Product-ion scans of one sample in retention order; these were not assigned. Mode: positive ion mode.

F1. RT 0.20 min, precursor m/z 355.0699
mz,intensity
51.0186,38
77.0307,73
90.0713,44
91.0569,999
112.8840,44
114.0730,108
128.9818,50
131.8658,43
158.9925,41
207.2009,45
266.3112,41
268.9770,288
271.8701,44
285.0095,607
286.9883,322
303.0190,455
304.9979,84
352.8174,44
355.0683,755

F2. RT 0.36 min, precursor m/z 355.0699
mz,intensity
64.9735,46
67.9957,40
84.9828,42
90.9418,43
91.0569,999
102.8699,42
109.0668,66
114.0727,92
120.0369,38
142.1847,46
146.0253,52
268.9780,265
285.0087,646
286.9886,385
295.2152,46
303.0195,528
304.9986,100
349.1812,40
353.3340,53
355.0691,729

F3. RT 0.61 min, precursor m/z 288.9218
mz,intensity
62.9312,155
71.0972,163
159.0798,189
164.9199,999
166.9154,949
186.9111,483
199.0713,192
201.0907,214
204.9217,333
215.1049,276
215.1422,297
229.0849,451
229.1208,241
243.0636,158
243.1002,747
243.1371,353
245.1138,171
261.0748,249
261.1108,264
271.0942,374
271.1323,424
271.1668,233

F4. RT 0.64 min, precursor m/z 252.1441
mz,intensity
178.0855,516
192.1013,694
234.1117,999

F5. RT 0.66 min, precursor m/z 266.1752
mz,intensity
248.1277,10
266.1754,999

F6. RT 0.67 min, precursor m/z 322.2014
mz,intensity
321.1474,13
321.1849,47
321.2237,19
322.0731,34
322.1295,59
322.1658,362
322.2014,999
322.2368,100

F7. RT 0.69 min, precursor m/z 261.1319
mz,intensity
246.0843,7
261.1297,999

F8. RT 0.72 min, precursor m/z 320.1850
mz,intensity
206.0486,10
230.1532,52
258.1479,39
274.1100,9
276.1581,26
302.0699,6
302.1082,15
302.1408,30
302.1766,9
320.1862,999

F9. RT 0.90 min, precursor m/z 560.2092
mz,intensity
50.0066,48
85.0443,52
143.9814,48
152.0694,50
164.0705,306
166.0862,381
180.1015,90
206.1664,51
210.0757,216
212.0658,54
221.0915,57
265.0803,93
272.9109,52
285.1270,94
285.1580,108
333.1283,999
387.4584,49
405.7953,49
415.1371,107
458.8312,50
488.7241,49
542.1949,89

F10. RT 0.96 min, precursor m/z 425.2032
mz,intensity
124.1115,267
185.0909,28
186.0994,122
215.0663,44
229.1540,999
302.1510,21
303.1342,22
319.1754,131
320.1594,66
361.0977,46
365.1030,20
379.1078,38
389.0950,34
407.1030,84
407.1539,44
407.1893,21
425.2044,593

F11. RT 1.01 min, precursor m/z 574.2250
mz,intensity
152.0698,41
164.0700,279
166.0856,473
180.1012,112
184.0964,48
210.0753,255
224.0907,58
233.0923,24
235.1084,30
279.0990,23
303.1179,48
347.0853,25
347.1436,999
390.1695,29
416.1800,69
418.1626,30
429.1496,114
460.1726,48
462.1905,41
494.2182,31
506.1743,49
574.2245,66

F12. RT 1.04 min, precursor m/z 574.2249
mz,intensity
138.0908,28
142.0855,30
143.0703,28
152.0694,39
164.0704,329
166.0860,412
180.1008,128
184.0962,49
210.0756,204
224.0913,45
228.0851,30
233.0918,29
301.1055,28
303.1184,60
332.1199,30
347.1439,999
416.1821,50
429.1531,91
442.1590,28
460.1716,52
462.1869,47
574.2191,164

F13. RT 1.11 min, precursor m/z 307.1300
mz,intensity
162.0911,11
227.0553,8
245.0928,9
245.1296,12
245.1639,20
247.0715,8
247.1085,10
257.0929,8
261.0870,14
261.1260,25
263.1036,13
263.1390,11
263.1745,149
275.1027,8
275.1396,13
279.1022,12
279.1359,8
289.0835,30
289.1189,88
289.1542,26
290.1012,16
307.1304,999

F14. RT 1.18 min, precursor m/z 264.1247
mz,intensity
66.0387,6
103.0389,7
134.0813,10
144.0649,275
190.0703,54
192.1023,6
204.1028,7
218.0471,6
218.0826,11
218.1156,14
222.0765,6
232.0973,6
236.0914,6
236.1302,6
246.0747,25
246.1116,43
246.1310,10
246.1506,8
247.1114,6
264.1216,999

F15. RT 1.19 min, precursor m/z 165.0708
mz,intensity
109.0647,8
119.0489,6
119.0853,11
123.0440,7
123.0801,12
137.0229,5
137.0596,22
137.0956,20
141.0659,6
147.0439,8
147.0797,17
165.0697,999

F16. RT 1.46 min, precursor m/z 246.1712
mz,intensity
60.0785,11
60.0817,19
85.0241,41
85.0292,266
124.0216,9
126.0555,9
144.1019,19
172.0968,8
187.0960,398
204.1029,17
218.0784,20
218.1163,18
228.0647,24
228.1016,23
229.0965,21
246.1678,999

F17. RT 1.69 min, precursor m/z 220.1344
mz,intensity
174.0900,7
192.0637,6
192.1005,9
202.0842,8
202.1212,10
220.1323,999

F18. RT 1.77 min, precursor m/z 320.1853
mz,intensity
116.0708,6
230.1199,5
230.1529,15
246.1153,6
258.1474,14
259.1096,7
260.0952,6
274.0737,10
274.1118,16
274.1479,5
275.1001,11
275.1401,6
276.1306,6
276.1619,8
284.0929,7
292.1168,14
302.0709,10
302.1082,34
302.1392,23
303.1010,10
303.1371,11
320.1874,999

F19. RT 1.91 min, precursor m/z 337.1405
mz,intensity
263.1048,9
273.1248,12
275.1049,8
275.1405,16
277.0834,8
277.1196,17
291.1043,26
291.1314,30
292.1194,8
293.1162,12
293.1514,16
301.0838,8
301.1202,23
302.1039,9
305.1154,15
309.1115,8
309.1471,10
319.0945,51
319.1309,192
319.1672,16
320.1156,17
337.1421,999

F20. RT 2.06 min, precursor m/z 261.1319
mz,intensity
95.0850,12
217.0985,5
233.0962,7
233.1286,6
243.0757,6
243.1143,19
261.1292,999

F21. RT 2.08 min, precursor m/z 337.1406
mz,intensity
273.1241,7
275.1034,5
275.1390,15
277.1187,9
291.1006,10
291.1357,22
292.1192,6
293.1521,12
301.1167,19
305.1126,20
309.1115,5
309.1470,8
319.0950,25
319.1311,135
319.1672,13
320.1108,12
337.1422,999

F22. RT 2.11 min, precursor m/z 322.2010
mz,intensity
304.0841,7
304.1219,19
305.1159,10
322.2035,999

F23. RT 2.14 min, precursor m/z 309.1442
mz,intensity
184.0968,12
210.0791,6
223.1065,16
246.1125,7
247.1435,15
248.1276,9
249.1237,11
263.1046,18
263.1382,15
264.1217,9
265.1172,10
265.1545,9
273.0890,7
273.1240,18
277.1183,9
281.1161,9
281.1497,7
291.0999,52
291.1345,173
292.0815,7
292.1160,14
309.1458,999

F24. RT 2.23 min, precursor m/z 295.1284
mz,intensity
215.0817,6
231.1129,41
232.0971,8
233.0918,35
233.1276,18
235.1087,15
249.0920,12
249.1231,48
250.1055,12
251.1022,8
251.1382,18
253.1184,9
259.0717,14
259.1075,25
263.1012,10
267.1041,9
267.1334,14
277.0839,45
277.1176,272
277.1548,25
278.1018,19
295.1302,999

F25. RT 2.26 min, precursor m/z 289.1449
mz,intensity
111.0438,58
245.1628,21
257.1276,25
271.0708,999
271.1057,29
271.1330,26

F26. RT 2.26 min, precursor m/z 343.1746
mz,intensity
57.9558,196
59.9766,221
66.9561,201
68.8921,195
169.0605,274
198.8646,226
208.0282,999
210.8173,250
255.9555,237
271.1294,235
279.1070,399
283.1350,720
288.7747,229
289.1122,275
297.1519,230
298.1323,362
307.1023,319
315.1348,455
325.1148,367
325.1446,551
325.1824,259

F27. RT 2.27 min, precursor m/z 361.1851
mz,intensity
201.1241,147
269.0835,117
269.1197,127
271.1073,110
287.0979,119
297.1176,197
299.1415,125
301.0798,115
301.1158,162
315.0945,364
315.1323,432
317.1154,184
317.1512,316
319.1298,179
325.0771,119
325.1137,164
329.1129,108
333.1084,201
333.1466,268
343.0919,402
343.1290,999
343.1651,360

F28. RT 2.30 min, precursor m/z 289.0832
mz,intensity
111.0437,11
227.0812,11
245.0929,13
245.1292,11
245.1639,17
257.1284,16
261.1247,12
271.0708,500
271.1090,16
289.0834,999

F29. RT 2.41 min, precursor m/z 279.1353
mz,intensity
163.0860,11
217.1319,8
233.1292,6
235.1440,5
247.1070,13
261.0880,8
261.1227,76
261.1576,6
279.1345,999

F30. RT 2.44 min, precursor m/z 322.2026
mz,intensity
304.1187,6
304.1419,6
304.1900,7
322.1999,999

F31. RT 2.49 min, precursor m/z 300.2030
mz,intensity
75.0321,338
197.0704,446
222.1125,472
240.1585,720
254.1749,333
272.1297,454
282.1438,325
282.1681,999

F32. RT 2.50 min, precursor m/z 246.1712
mz,intensity
60.0816,16
85.0239,41
85.0291,279
144.1013,15
187.0959,410
200.1053,11
218.0786,14
218.1164,14
228.0638,26
228.0997,27
246.1679,999

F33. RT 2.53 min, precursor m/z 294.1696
mz,intensity
150.0771,17
276.1175,7
276.1625,14
277.0862,7
277.1182,18
294.1705,999

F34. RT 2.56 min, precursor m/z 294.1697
mz,intensity
262.1069,5
276.0849,13
276.1164,13
276.1411,13
276.1666,12
277.1179,7
294.1705,999

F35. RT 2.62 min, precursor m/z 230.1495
mz,intensity
202.0868,6
230.1508,999

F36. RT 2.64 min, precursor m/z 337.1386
mz,intensity
75.8939,5
138.0901,5
204.8331,6
208.0986,6
221.2434,5
247.1431,9
261.1239,11
275.1396,12
277.1196,13
291.0980,10
291.1339,21
293.1499,17
301.1198,6
305.1122,53
309.1140,6
319.0915,20
319.1291,77
319.1642,13
320.1127,9
337.1404,999

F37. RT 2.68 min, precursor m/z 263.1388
mz,intensity
70.0648,21
116.0701,10
120.0805,11
158.0961,20
178.1098,7
213.1017,15
216.1013,25
217.0857,10
217.0980,11
217.1381,7
218.1166,8
219.1148,8
219.1499,7
231.0809,7
231.1123,45
235.1111,15
235.1448,9
245.0563,57
245.0951,37
245.1282,196
246.1115,9
263.1395,999

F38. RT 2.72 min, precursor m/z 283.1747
mz,intensity
51.0601,505
54.9072,419
85.8981,516
101.0869,443
136.0021,435
139.8509,453
209.9599,500
216.1018,513
265.1238,999
278.0144,575

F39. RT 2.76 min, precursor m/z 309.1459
mz,intensity
57.9713,20
70.0573,18
110.8623,20
178.8949,27
247.1463,23
269.2887,20
277.7402,19
281.1201,23
291.0988,33
291.1347,95
291.2012,20
304.3044,27
309.1473,999

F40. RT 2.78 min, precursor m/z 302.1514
mz,intensity
228.1037,6
228.1594,6
238.1075,6
239.0913,7
242.0999,5
242.1385,7
242.1744,17
256.0986,9
257.1285,6
258.1227,7
267.0859,6
274.1049,14
274.1475,7
284.0529,9
284.0927,7
284.1133,9
284.1306,9
284.1848,16
285.0910,11
302.1506,999

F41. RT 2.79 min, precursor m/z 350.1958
mz,intensity
288.1958,5
332.1522,9
332.1877,16
350.1975,999

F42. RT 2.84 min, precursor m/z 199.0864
mz,intensity
165.0697,9
169.0643,15
170.0598,17
174.0462,5
175.0540,6
179.0488,13
187.0539,53
193.0644,86
199.0864,999

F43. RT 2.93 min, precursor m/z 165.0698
mz,intensity
119.0850,10
123.0800,12
137.0593,10
137.0956,17
141.0651,5
147.0801,13
165.0692,999

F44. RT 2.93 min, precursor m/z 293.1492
mz,intensity
136.0755,6
243.1136,7
247.1123,12
247.1452,9
248.1289,6
249.1248,9
249.1598,7
261.0871,7
261.1227,26
265.1210,7
265.1543,8
275.1053,32
275.1396,154
276.1221,11
293.1510,999

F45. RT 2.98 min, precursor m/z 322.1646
mz,intensity
276.1219,7
304.1207,11
304.1585,11
322.1668,999

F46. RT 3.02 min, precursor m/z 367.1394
mz,intensity
59.9719,492
81.9324,570
94.9526,474
156.8337,513
182.8553,595
201.0388,505
303.3726,479
316.2407,601
349.1411,689
349.1788,999

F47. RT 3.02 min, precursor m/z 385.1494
mz,intensity
66.9612,517
78.0862,572
79.0275,681
82.8699,586
89.1243,628
102.9603,603
147.8637,630
148.0638,637
166.9513,677
202.1107,605
222.8885,666
298.1303,715
318.3209,657
367.1314,999

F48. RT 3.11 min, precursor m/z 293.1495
mz,intensity
247.1098,6
247.1466,9
248.1277,11
249.1581,10
261.1233,29
275.1063,12
275.1385,145
276.1215,9
293.1514,999

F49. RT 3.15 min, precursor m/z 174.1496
mz,intensity
114.1274,999
174.1485,806

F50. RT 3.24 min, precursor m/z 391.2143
mz,intensity
139.0378,113
140.0378,122
205.0952,166
215.1269,109
311.1848,275
331.1290,196
334.0201,110
335.1240,117
347.1202,118
347.1623,226
347.1985,124
359.1230,210
359.1594,179
373.1380,999
373.1775,561
380.0018,114

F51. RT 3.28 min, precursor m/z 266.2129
mz,intensity
98.0963,6
152.1427,7
154.1222,110
180.1380,68
198.1485,140
199.1519,6
220.0969,6
248.0912,6
248.1257,11
248.1481,11
248.2000,53
266.2107,999

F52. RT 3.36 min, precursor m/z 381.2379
mz,intensity
95.0850,8
105.0694,36
109.1006,18
118.0496,11
119.0850,44
145.1010,6
201.1636,26
211.1471,11
229.1579,59
246.1847,153
363.2270,14
381.2396,999

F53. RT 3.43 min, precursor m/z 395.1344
mz,intensity
111.0445,170
155.0710,158
245.2173,183
313.1096,208
331.1261,389
333.1464,165
333.1860,173
335.1255,307
335.1623,247
345.1449,182
349.1387,598
349.1790,251
351.1513,160
351.1937,176
353.1337,174
359.1238,279
359.1606,221
363.1197,312
363.1580,478
377.1305,883
377.1733,999
377.2112,211

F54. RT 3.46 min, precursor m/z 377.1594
mz,intensity
85.0385,208
87.1019,231
116.1160,217
134.9008,236
135.0908,221
148.1262,235
166.9702,267
188.9342,226
196.2178,210
331.1302,365
345.1472,932
345.3076,213
359.1230,741
359.1621,999
359.2028,346

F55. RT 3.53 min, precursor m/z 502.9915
mz,intensity
62.8885,427
65.0465,412
156.0390,466
269.8847,502
282.6869,436
296.8636,476
326.0529,478
328.1868,562
345.1317,851
484.2021,572
485.1951,999

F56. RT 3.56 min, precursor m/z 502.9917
mz,intensity
55.9109,351
61.9584,335
82.9936,326
99.8886,305
112.9918,376
118.9978,312
133.0154,300
217.0578,398
223.8263,354
345.1300,692
389.3047,520
484.2107,935
485.1987,999

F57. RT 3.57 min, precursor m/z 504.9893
mz,intensity
56.0245,303
56.0325,300
105.9797,289
108.0374,280
178.0869,999
182.9398,277
188.8383,274
194.8094,333
266.7462,284
338.3448,314
355.4397,540
486.1866,856

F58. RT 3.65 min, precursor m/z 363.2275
mz,intensity
95.0850,7
105.0693,26
109.1006,12
118.0493,20
119.0849,16
201.1634,10
211.1468,7
217.1589,8
229.1578,33
245.1526,24
246.1845,27
319.2006,134
345.1450,7
345.1832,8
363.2286,999

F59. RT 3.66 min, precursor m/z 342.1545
mz,intensity
54.0311,88
65.9311,87
78.8786,106
97.8783,90
130.1653,99
135.1687,96
169.2101,89
174.1060,93
194.1844,86
204.0788,94
208.1186,331
211.8163,91
250.1281,536
256.1889,487
274.2008,442
282.9957,180
285.1543,101
289.8344,102
308.8676,102
310.1493,201
316.3507,96
324.1650,999

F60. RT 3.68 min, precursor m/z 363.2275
mz,intensity
95.0855,9
105.0693,25
109.1005,11
118.0490,18
119.0848,12
169.1015,6
187.1482,6
201.1631,12
211.1483,7
217.1595,9
229.1578,32
245.1531,24
246.1847,33
319.2007,140
345.1451,5
345.1822,6
363.2295,999

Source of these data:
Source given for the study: environmental samples
Acquired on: LTQ Orbitrap Elite
Study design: Marine dissolved organic matter was collected from a pier over a diel cycle in 2022 and profiled by non-targeted LC-MS/MS in positive mode.
This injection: setting: coastal pier, diel sampling; method: positive mode DDA LC-MS/MS, LTQ Orbitrap Elite; material: seawater dissolved organic matter; extract: PPL solid-phase extraction
Title: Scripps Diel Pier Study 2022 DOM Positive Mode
